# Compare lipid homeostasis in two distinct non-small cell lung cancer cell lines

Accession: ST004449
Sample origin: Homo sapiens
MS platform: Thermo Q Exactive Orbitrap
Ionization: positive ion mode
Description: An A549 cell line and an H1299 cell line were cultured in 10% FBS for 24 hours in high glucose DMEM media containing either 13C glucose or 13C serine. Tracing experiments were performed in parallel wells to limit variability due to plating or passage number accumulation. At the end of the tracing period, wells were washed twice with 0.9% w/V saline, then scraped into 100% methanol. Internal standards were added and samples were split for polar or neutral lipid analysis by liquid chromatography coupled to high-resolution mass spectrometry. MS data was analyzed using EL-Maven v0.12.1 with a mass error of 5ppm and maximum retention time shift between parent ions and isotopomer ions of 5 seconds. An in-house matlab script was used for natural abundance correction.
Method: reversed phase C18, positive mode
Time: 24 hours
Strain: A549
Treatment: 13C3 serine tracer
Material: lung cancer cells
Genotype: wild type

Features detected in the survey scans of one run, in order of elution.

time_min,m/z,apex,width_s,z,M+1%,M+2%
1.13,730.8990,2.0e6,5,-,-,-
1.13,812.9020,2.0e6,5,-,-,-
1.13,555.9560,1.8e6,6,-,-,-
1.13,892.9074,1.8e6,4,-,-,-
1.13,522.9107,1.6e6,5,-,-,-
1.13,894.9061,1.5e6,4,-,-,-
1.13,314.9826,1.4e6,7,-,-,-
1.13,804.9603,1.2e6,5,-,-,-
1.13,520.9735,1.2e6,5,-,-,-
1.13,495.0076,1.2e6,6,-,-,-
1.13,342.9306,1.2e6,7,-,-,-
1.13,463.0146,1.2e6,7,-,-,-
1.13,374.0556,1.2e6,6,-,-,-
1.13,1064.9856,1.1e6,5,-,-,-
1.13,604.9135,1.0e6,5,-,-,-
1.13,1040.9411,1.0e6,4,-,-,-
1.13,558.9504,1.0e6,5,-,-,-
1.13,637.9590,1.0e6,4,-,-,-
1.13,681.9787,9.8e5,4,-,-,-
1.13,790.8576,9.6e5,4,-,-,-
1.13,950.8654,9.4e5,5,-,-,-
1.13,640.9538,9.2e5,5,-,-,-
1.13,486.8867,9.1e5,3,-,-,-
1.13,498.8666,8.8e5,3,-,-,-
1.13,974.9111,8.6e5,3,-,-,-
1.13,780.9167,8.5e5,3,-,-,-
1.13,801.9656,8.3e5,3,-,-,-
1.13,918.9526,7.9e5,5,-,-,-
1.13,519.9889,7.4e5,6,-,-,-
1.13,286.0157,7.0e5,5,-,-,-
1.13,602.9767,6.9e5,3,-,-,-
1.13,210.0500,6.7e5,6,-,-,-
1.13,634.9689,6.2e5,4,-,-,-
1.13,231.7470,5.3e5,5,-,-,-
1.15,582.9948,2.4e6,6,-,-,-
1.15,296.0090,2.2e6,7,-,-,-
1.15,418.9886,2.1e6,7,-,-,-
1.15,545.0179,2.0e6,7,-,-,-
1.15,504.0778,2.0e6,8,-,-,-
1.15,672.9407,1.7e6,6,-,-,-
1.15,577.0107,1.7e6,6,1,36,52
1.15,668.0839,1.7e6,7,-,-,-
1.15,754.9444,1.7e6,4,-,-,-
1.15,517.9736,1.6e6,5,-,-,-
1.15,356.0456,1.5e6,10,-,-,-
1.15,374.0367,1.4e6,10,-,-,-
1.15,599.9764,1.3e6,5,-,-,-
1.15,627.0205,1.1e6,6,-,-,-
1.15,562.0361,1.1e6,6,-,-,-
1.15,659.0137,1.0e6,6,-,-,-
1.15,644.0382,1.0e6,4,-,-,-
1.15,440.9073,9.9e5,4,-,-,-
1.15,284.0090,9.5e5,6,-,-,-
1.15,722.9566,9.0e5,4,-,-,-
1.15,552.9659,8.4e5,4,-,-,-
1.15,435.9701,8.1e5,6,-,-,-
1.15,390.0507,8.0e5,6,-,-,-
1.15,574.0442,7.7e5,7,-,-,-
1.15,709.0229,7.5e5,4,-,-,-
1.15,806.9567,7.1e5,3,-,-,-
1.15,524.9070,7.1e5,3,-,-,-
1.15,434.9625,6.7e5,5,-,-,-
1.15,575.9328,6.2e5,4,-,-,-
1.15,886.9624,5.9e5,3,-,-,-
1.15,530.0178,5.7e5,4,-,-,-
1.15,808.0464,5.7e5,3,-,-,-
1.15,492.0410,5.4e5,6,-,-,-
1.16,254.9825,2.7e6,8,-,-,-
1.16,460.0151,1.9e6,7,-,-,-
1.16,628.9578,1.9e6,8,-,-,-
1.16,664.9978,1.6e6,6,-,-,-
1.16,624.0210,1.6e6,5,-,-,-
1.16,721.0010,1.3e6,6,-,-,-
1.16,376.0432,1.2e6,11,-,-,-
1.16,516.9661,1.2e6,6,-,-,-
1.16,747.0006,1.1e6,5,-,-,-
1.16,706.0238,1.1e6,5,-,-,-
1.16,614.0088,8.7e5,7,-,-,-
1.16,317.0296,7.2e5,6,-,-,-
1.16,686.9162,6.8e5,4,-,-,-
1.16,344.0089,5.8e5,4,-,-,-
1.16,680.9724,5.2e5,3,-,-,-
1.17,531.0013,2.6e6,7,-,-,-
1.17,638.0523,1.7e6,6,-,-,-
1.17,390.9937,1.3e6,7,-,-,-
1.17,450.0016,1.0e6,6,-,-,-
1.17,829.0047,8.7e5,7,-,-,-
1.17,218.9432,8.3e5,8,-,-,-
1.17,354.0613,7.6e5,8,-,-,-
1.17,760.9346,6.5e5,6,-,-,-
1.17,598.9690,6.4e5,3,-,-,-
1.17,792.9626,6.4e5,7,-,-,-
1.17,392.9891,6.3e5,5,-,-,-
1.17,422.0744,5.7e5,5,-,-,-
1.17,302.9440,5.5e5,5,-,-,-
1.17,911.0071,5.1e5,3,-,-,-
1.17,778.9603,4.2e5,4,-,-,-
1.17,475.9886,3.9e5,3,-,-,-
1.17,378.0121,3.7e5,3,-,-,-
1.19,292.9593,2.0e6,7,-,-,-
1.19,638.9986,1.8e6,6,-,-,-
1.19,538.9686,1.6e6,5,-,-,-
1.19,472.9968,1.5e6,7,-,-,-
1.19,556.9947,1.4e6,6,-,-,-
1.19,702.9751,1.4e6,5,-,-,-
1.19,613.0055,1.3e6,6,-,-,-
1.19,620.9715,1.3e6,5,-,-,-
1.19,784.9781,1.3e6,5,-,-,-
1.19,284.9927,1.2e6,8,-,-,-
1.19,382.9489,1.1e6,6,-,-,-
1.19,226.0451,9.5e5,11,-,-,-
1.19,352.0547,9.4e5,6,-,-,-
1.19,508.9903,8.9e5,8,-,-,-
1.19,866.9810,8.0e5,4,-,-,-
1.19,590.9930,7.7e5,7,-,-,-
1.19,554.9998,7.7e5,5,-,-,-
1.19,720.0554,7.1e5,8,-,-,-
1.19,672.9957,6.2e5,4,-,-,-
1.19,308.9334,6.0e5,4,-,-,-
1.19,474.9917,5.5e5,5,-,-,-
1.19,308.9907,5.3e5,5,-,-,-
1.19,725.0759,5.0e5,4,-,-,-
1.19,207.0325,3.9e5,8,-,-,-
1.19,654.0257,3.8e5,3,-,-,-
1.19,524.9657,3.3e5,4,-,-,-
1.19,258.1104,2.9e5,15,-,-,-
1.20,344.9843,1.8e6,9,-,-,-
1.20,392.0430,1.6e6,8,-,-,-
1.20,330.0728,1.3e6,9,-,-,-
1.20,242.9618,1.3e6,7,-,-,-
1.20,456.9656,9.7e5,6,-,-,-
1.20,546.9766,8.2e5,6,-,-,-
1.20,681.1122,6.6e5,7,-,-,-
1.20,300.9668,6.1e5,6,-,-,-
1.20,285.9956,5.9e5,11,-,-,-
1.20,490.0202,5.7e5,4,-,-,-
1.20,374.9622,5.7e5,5,-,-,-
1.20,448.9980,5.3e5,3,-,-,-
1.20,628.9806,5.1e5,3,-,-,-
1.20,426.9879,4.9e5,6,-,-,-
1.20,488.9706,4.6e5,5,-,-,-
1.20,657.1235,4.5e5,6,-,-,-
1.20,554.9425,4.5e5,4,-,-,-
1.20,406.9679,4.4e5,4,-,-,-
1.20,661.1371,4.1e5,4,-,-,-
1.20,679.1054,4.0e5,4,-,-,-
1.20,683.1188,3.8e5,4,-,-,-
1.20,701.0874,2.9e5,4,-,-,-
1.22,332.0794,1.3e6,9,-,-,-
1.22,659.1306,7.7e5,7,-,-,-
1.22,360.9583,5.6e5,8,-,-,-
1.22,283.0480,4.7e5,10,-,-,-
1.23,637.1485,1.4e6,7,1,24,-
1.23,635.1417,7.9e5,7,1,34,-
1.23,262.9818,7.2e5,129,-,-,-
1.23,326.0139,6.9e5,6,-,-,-
1.23,639.1552,6.8e5,7,1,19,10
1.23,432.0359,3.0e5,4,-,-,-
1.23,298.0621,2.0e5,5,-,-,-
1.23,222.9883,1.9e5,4,-,-,-
1.23,498.0089,1.9e5,3,-,-,-
1.23,545.1202,1.8e5,4,-,-,-
1.24,615.1671,2.0e6,8,1,25,-
1.24,613.1604,1.2e6,8,1,29,-
1.24,617.1741,9.2e5,9,1,23,11
1.24,310.0979,7.7e5,15,-,-,-
1.24,244.0114,6.5e5,7,-,-,-
1.24,381.1140,3.8e5,4,-,-,-
1.24,396.0887,2.1e5,4,-,-,-
1.26,374.1067,4.6e5,4,-,-,-
1.26,268.0301,3.5e5,4,-,-,-
1.26,486.1245,3.3e5,11,1,17,-
1.26,359.1321,2.7e5,4,-,-,-
1.26,484.1174,2.1e5,10,1,26,-
1.27,232.1547,5.7e5,5,-,-,-
1.27,307.0836,5.7e5,13,2,32,-
1.27,309.0901,4.4e5,10,-,-,-
1.27,272.0179,2.2e5,13,-,-,-
1.29,222.0296,2.0e6,8,1,5,7
1.29,308.0889,1.1e6,11,2,20,-
1.29,299.0779,4.2e5,29,-,-,-
1.29,358.1855,2.7e5,6,1,13,-
1.29,217.1050,2.4e5,7,-,-,-
1.29,389.1219,2.0e5,6,-,-,-
1.30,246.1705,1.2e6,4,1,12,-
1.30,210.0506,9.2e5,5,1,10,-
1.30,261.1313,3.5e5,5,-,-,-
1.30,227.0795,3.1e5,5,-,-,-
1.30,239.1494,2.1e5,4,1,14,-
1.30,476.3075,2.1e5,4,-,-,-
1.30,249.0615,1.9e5,5,1,13,-
1.30,432.2811,1.8e5,4,1,24,-
1.30,393.1169,1.8e5,4,-,-,-
1.30,520.3340,1.8e5,4,1,28,-
1.31,226.0245,3.9e5,4,1,9,17
1.31,367.1398,3.3e5,6,-,-,-
1.31,243.0535,2.7e5,5,-,-,-
1.31,205.0977,2.0e5,5,-,-,-
1.33,300.1035,3.4e5,6,-,-,-
1.33,301.1068,2.0e5,5,-,-,-
